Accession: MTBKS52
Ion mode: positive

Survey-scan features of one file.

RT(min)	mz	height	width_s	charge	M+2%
9.02	433.251	1.8e1	6	-	-
9.02	110.522	6.1e0	5	-	-
9.03	474.261	4.1e1	5	-	-
9.03	114.968	1.1e1	5	-	-
9.03	125.972	7.1e0	6	-	-
9.04	142.962	8.1e0	4	-	-
9.04	101.074	6.1e0	4	-	-
9.05	182.990	4.0e1	5	-	-
9.05	186.969	3.6e1	3	-	-
9.05	143.965	1.6e1	4	-	-
9.06	185.990	1.4e1	3	-	-
9.07	420.217	7.1e0	4	-	-
9.07	153.978	7.0e0	4	-	-
9.07	106.082	8.1e0	5	-	-
9.08	139.032	6.1e0	6	-	-
9.08	199.985	5.3e0	8	-	-
9.09	419.232	3.1e1	14	-	-
9.10	434.261	8.1e0	5	-	-
9.11	102.097	2.7e1	5	-	-
9.12	137.982	8.7e0	5	-	-
9.12	117.972	7.1e0	4	-	-
9.12	140.996	1.4e1	7	-	-
9.12	410.170	1.2e1	9	-	-
9.13	159.978	1.1e1	5	-	-
9.14	156.981	1.4e1	4	-	-
9.14	139.965	1.4e1	4	-	-
9.14	113.016	9.1e0	7	-	-
9.14	145.960	8.1e0	5	-	-
9.15	105.074	3.3e1	12	-	-
9.15	111.520	1.7e1	5	-	-
9.15	126.961	8.1e0	3	-	-
9.16	149.029	8.1e0	6	-	-
9.18	165.987	8.7e0	4	-	-
9.18	111.986	2.3e1	22	-	-
9.18	153.016	6.1e0	3	-	-
9.19	114.971	9.9e0	4	-	-
9.19	259.916	9.1e0	4	-	-
9.20	110.020	3.4e1	3	-	-
9.20	115.970	2.4e1	6	-	-
9.20	184.991	2.2e1	12	-	-
9.22	425.135	7.1e0	3	-	-
9.23	241.890	2.0e1	6	-	-
9.23	141.005	1.0e1	5	-	-
9.23	201.011	4.3e1	11	-	-
9.23	112.969	1.3e1	4	-	-
9.23	100.016	7.1e0	3	-	-
9.23	101.079	5.1e0	5	-	-
9.24	466.226	2.7e1	7	-	-
9.24	110.524	7.1e0	3	-	-
9.24	487.107	7.1e0	4	-	-
9.24	101.514	6.1e0	3	-	-
9.25	139.994	2.5e1	7	-	-
9.25	147.068	8.1e0	5	-	-
9.25	102.037	5.9e0	6	-	-
9.27	169.984	1.4e1	11	-	-
9.27	159.970	1.3e1	2	-	-
9.29	185.986	2.3e1	4	-	-
9.30	112.965	1.2e1	9	-	-
9.31	110.022	4.2e1	17	-	-
9.32	100.513	2.4e1	9	-	-
9.34	159.964	9.6e0	11	-	-
9.34	223.993	7.9e0	4	-	-
9.35	111.522	1.7e1	15	-	-
9.35	142.963	1.4e1	4	-	-
9.35	100.012	8.1e0	5	-	-
9.36	155.005	3.7e1	7	-	-
9.36	112.970	1.1e1	6	-	-
9.37	113.016	1.3e1	5	-	-
9.37	139.027	6.1e0	3	-	-
9.38	184.987	1.7e1	4	-	-
9.38	112.521	1.1e1	4	-	-
9.38	303.889	7.1e0	5	-	-
9.40	102.094	2.3e1	11	-	-
9.40	156.966	9.1e0	5	-	-
9.40	387.186	8.1e0	4	-	-
9.40	130.014	8.1e0	6	-	-
9.40	145.932	7.3e0	2	-	-
9.41	117.957	8.3e0	4	-	-
9.41	101.075	7.1e0	5	-	-
9.44	143.962	2.1e1	5	-	-
9.45	155.004	2.9e1	4	-	-
9.45	115.966	1.7e1	8	-	-
9.45	223.990	1.2e1	5	-	-
9.47	201.010	3.2e1	5	-	-
9.50	112.525	1.5e1	9	-	-
9.50	114.973	1.4e1	3	-	-
9.50	100.013	8.8e0	7	-	-
9.50	144.986	7.1e0	4	-	-
9.51	139.966	1.2e1	5	-	-
9.51	243.883	7.1e0	3	-	-
9.51	101.011	7.1e0	7	-	-
9.52	102.133	6.1e0	6	-	-
9.54	137.984	1.0e1	3	-	-
9.55	113.023	1.2e1	4	-	-
9.57	139.991	2.8e1	11	-	-
9.57	100.012	1.0e1	3	-	-
9.57	242.902	8.0e0	4	-	-
9.57	306.894	6.1e0	3	-	-
9.57	103.097	5.1e0	5	-	-
9.58	111.985	2.1e1	11	-	-
